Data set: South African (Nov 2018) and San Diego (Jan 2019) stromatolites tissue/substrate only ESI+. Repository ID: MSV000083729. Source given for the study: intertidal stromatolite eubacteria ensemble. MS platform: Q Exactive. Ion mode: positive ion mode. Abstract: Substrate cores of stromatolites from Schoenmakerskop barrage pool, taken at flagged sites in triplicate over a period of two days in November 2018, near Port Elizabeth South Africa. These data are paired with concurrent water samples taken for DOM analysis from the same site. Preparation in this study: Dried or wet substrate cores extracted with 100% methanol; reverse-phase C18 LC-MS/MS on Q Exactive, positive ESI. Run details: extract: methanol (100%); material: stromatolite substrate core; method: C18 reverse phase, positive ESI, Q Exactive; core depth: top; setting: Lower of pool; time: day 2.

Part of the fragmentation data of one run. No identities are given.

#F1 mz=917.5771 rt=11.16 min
137.0687 (5), 144.8547 (7), 458.2097 (17), 485.1938 (8), 502.2389 (8), 518.2300 (8), 519.2433 (8), 530.2321 (14), 533.2508 (9), 551.2654 (22), 561.2487 (21), 565.2402 (10), 578.2484 (10), 579.2603 (10), 589.2436 (9), 590.2523 (17), 621.2717 (100), 638.2748 (12), 639.2808 (77), 785.0819 (7), 860.3226 (6), 899.5582 (17), 917.5764 (25)

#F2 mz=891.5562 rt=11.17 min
191.1298 (6), 247.1776 (6), 290.9407 (7), 503.8117 (8), 543.2545 (8), 795.5391 (60), 817.5241 (58), 835.5300 (10), 891.5580 (100)

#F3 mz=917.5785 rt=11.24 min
232.7817 (6), 266.8350 (8), 458.2093 (12), 485.1954 (13), 502.2332 (9), 503.2466 (11), 519.2351 (6), 523.2357 (8), 529.2124 (8), 530.2294 (12), 533.2535 (13), 539.0574 (8), 551.2664 (14), 561.2481 (22), 579.2601 (20), 590.2509 (7), 592.4572 (6), 607.2598 (6), 621.2720 (100), 639.2826 (56), 899.5673 (12), 917.5778 (24)

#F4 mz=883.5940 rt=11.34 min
89.0141 (5), 167.9495 (5), 220.7943 (5), 441.1926 (11), 498.2575 (6), 753.5601 (9), 809.5546 (56), 813.5485 (9), 827.5690 (100)

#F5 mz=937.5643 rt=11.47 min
91.8709 (9), 253.1347 (35), 286.3085 (7), 311.8607 (6), 400.1648 (23), 404.1965 (88), 431.1819 (7), 432.1929 (26), 460.1849 (10), 492.2129 (100), 497.9084 (7), 507.2045 (7), 523.2331 (34), 580.1124 (6), 591.7903 (7), 599.2496 (35), 627.2444 (76), 659.2704 (57)

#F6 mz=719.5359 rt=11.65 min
86.9474 (2), 91.8705 (3), 103.8652 (2), 116.0707 (7), 181.1636 (2), 378.3005 (24), 437.3751 (3), 465.3150 (5), 550.8527 (3), 628.9144 (2), 703.8552 (3), 719.5405 (100)

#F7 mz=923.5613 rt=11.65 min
75.8871 (4), 100.9610 (4), 299.7882 (5), 415.9476 (5), 537.2257 (100), 581.2180 (7), 613.2401 (7), 645.2701 (56), 752.2798 (5), 762.0850 (5), 923.5588 (29)

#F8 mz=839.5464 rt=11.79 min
81.0704 (2), 147.8580 (2), 394.9068 (2), 479.2439 (7), 493.2598 (9), 521.2886 (3), 523.2700 (9), 539.3015 (5), 549.2819 (3), 566.2891 (32), 567.2964 (100), 573.3612 (2), 583.2628 (2), 839.5455 (56)

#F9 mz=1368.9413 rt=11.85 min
251.9653 (3), 327.0773 (5), 383.1403 (16), 439.2033 (45), 495.2661 (100), 517.0963 (3), 551.3289 (40), 607.3901 (43), 627.9429 (3), 663.4536 (68), 1057.8470 (3), 1089.7676 (3), 1165.1740 (4), 1257.3265 (4)

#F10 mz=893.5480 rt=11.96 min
214.9097 (2), 481.1873 (8), 482.1914 (10), 510.2004 (6), 539.2416 (100), 555.2228 (7), 614.2410 (11), 615.2418 (31), 861.5162 (2), 893.5478 (10)

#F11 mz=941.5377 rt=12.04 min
117.9347 (4), 180.1043 (3), 202.0726 (4), 289.9464 (4), 527.2059 (100), 559.2333 (27), 581.2395 (37), 631.2212 (11), 663.2437 (9), 788.7246 (5), 881.5158 (23), 941.5330 (13)

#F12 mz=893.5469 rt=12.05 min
481.1872 (9), 482.1900 (16), 510.2022 (3), 539.2416 (100), 555.2218 (6), 583.2183 (3), 614.2386 (17), 615.2413 (43), 893.5512 (7)

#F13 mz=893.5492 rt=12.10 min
481.1870 (7), 482.1930 (8), 510.2018 (3), 539.2411 (100), 614.2397 (15), 615.2405 (23), 876.3282 (2), 893.5533 (7)

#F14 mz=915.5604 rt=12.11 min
90.0937 (6), 164.8530 (6), 295.6811 (7), 521.2179 (25), 579.2612 (95), 581.2445 (11), 591.2574 (9), 607.2541 (10), 638.2757 (24), 639.2805 (100), 760.6870 (7), 915.5648 (35)

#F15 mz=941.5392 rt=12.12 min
499.2111 (4), 527.2051 (100), 549.2142 (3), 559.2321 (18), 581.2394 (32), 603.2214 (6), 631.2167 (11), 663.2474 (7), 859.5421 (8), 881.5154 (16), 941.5359 (13)

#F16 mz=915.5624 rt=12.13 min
80.8914 (2), 123.9802 (3), 221.7735 (3), 304.2553 (3), 447.8448 (2), 505.2213 (7), 506.2337 (5), 521.2170 (22), 524.0213 (3), 565.2410 (3), 579.2596 (100), 581.2401 (8), 607.2521 (8), 623.2435 (5), 638.2727 (20), 639.1813 (6), 639.2814 (82), 857.5237 (5), 915.5613 (38)

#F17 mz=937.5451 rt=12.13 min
79.0215 (3), 88.8986 (4), 91.8642 (4), 110.0297 (4), 159.1190 (4), 392.2044 (4), 463.7458 (5), 526.1941 (10), 527.2046 (12), 585.2473 (100), 661.2667 (11), 937.5372 (6)

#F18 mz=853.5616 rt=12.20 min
168.8473 (3), 249.2686 (3), 463.2472 (5), 493.2627 (12), 507.2777 (7), 537.2860 (8), 553.3182 (7), 580.3057 (25), 581.3116 (100), 766.8208 (4), 853.5623 (63)

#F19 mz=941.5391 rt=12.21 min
75.9565 (4), 305.0010 (6), 404.1472 (4), 499.2091 (5), 527.2051 (100), 559.2286 (30), 581.2411 (40), 603.2265 (9), 604.2298 (7), 631.2215 (8), 645.0912 (4), 663.2430 (11), 785.5854 (4), 881.5145 (16), 941.5367 (49)

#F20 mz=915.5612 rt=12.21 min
91.8640 (5), 138.0740 (5), 138.0870 (5), 229.0798 (6), 521.2180 (19), 578.6723 (7), 579.2600 (100), 581.2385 (10), 607.2506 (10), 638.2753 (25), 639.2809 (80), 915.5634 (47)

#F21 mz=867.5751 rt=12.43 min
99.8935 (6), 114.8491 (5), 507.2753 (16), 521.2891 (8), 545.8459 (6), 549.3245 (13), 551.3022 (30), 577.3190 (40), 594.3183 (35), 595.3267 (95), 867.5780 (100)

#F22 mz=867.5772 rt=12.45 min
251.0804 (6), 317.1603 (6), 345.8080 (5), 392.7271 (6), 507.2755 (12), 536.2723 (6), 549.3231 (11), 551.3030 (29), 577.3165 (47), 594.3212 (42), 595.3278 (100), 867.5783 (84)

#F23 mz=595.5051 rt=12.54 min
91.9299 (3), 247.1311 (3), 299.1989 (21), 317.2086 (100), 356.4279 (3), 374.0453 (3), 453.0211 (4), 571.7081 (4), 595.5063 (49)

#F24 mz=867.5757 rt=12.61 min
164.8353 (3), 507.2775 (10), 523.3024 (4), 549.2021 (4), 551.2717 (13), 577.3201 (4), 594.3202 (25), 595.3276 (100), 603.0804 (4), 867.5759 (55)

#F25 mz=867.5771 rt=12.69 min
81.0698 (2), 289.1195 (2), 507.2751 (8), 521.2952 (5), 523.3009 (3), 549.3179 (3), 551.2604 (19), 567.3306 (8), 579.2393 (3), 594.3223 (28), 595.3281 (100), 619.7926 (2), 867.5773 (57)

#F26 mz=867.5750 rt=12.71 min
81.0702 (5), 402.6710 (4), 507.2744 (6), 543.2078 (4), 551.2688 (16), 567.3279 (5), 594.3244 (25), 595.3284 (100), 792.2848 (4), 867.5773 (60)

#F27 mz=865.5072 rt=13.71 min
80.9138 (5), 84.9353 (4), 209.8452 (5), 260.0755 (5), 270.9872 (12), 276.7276 (5), 329.0279 (14), 483.6964 (5), 583.2534 (36), 609.2662 (22), 724.4931 (7), 745.6913 (5), 865.5060 (100)

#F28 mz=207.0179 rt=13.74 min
115.9642 (100), 116.9720 (6), 133.9747 (23), 148.0871 (3), 156.9909 (4), 165.1137 (4), 165.9912 (8), 184.0017 (13), 190.0973 (3)
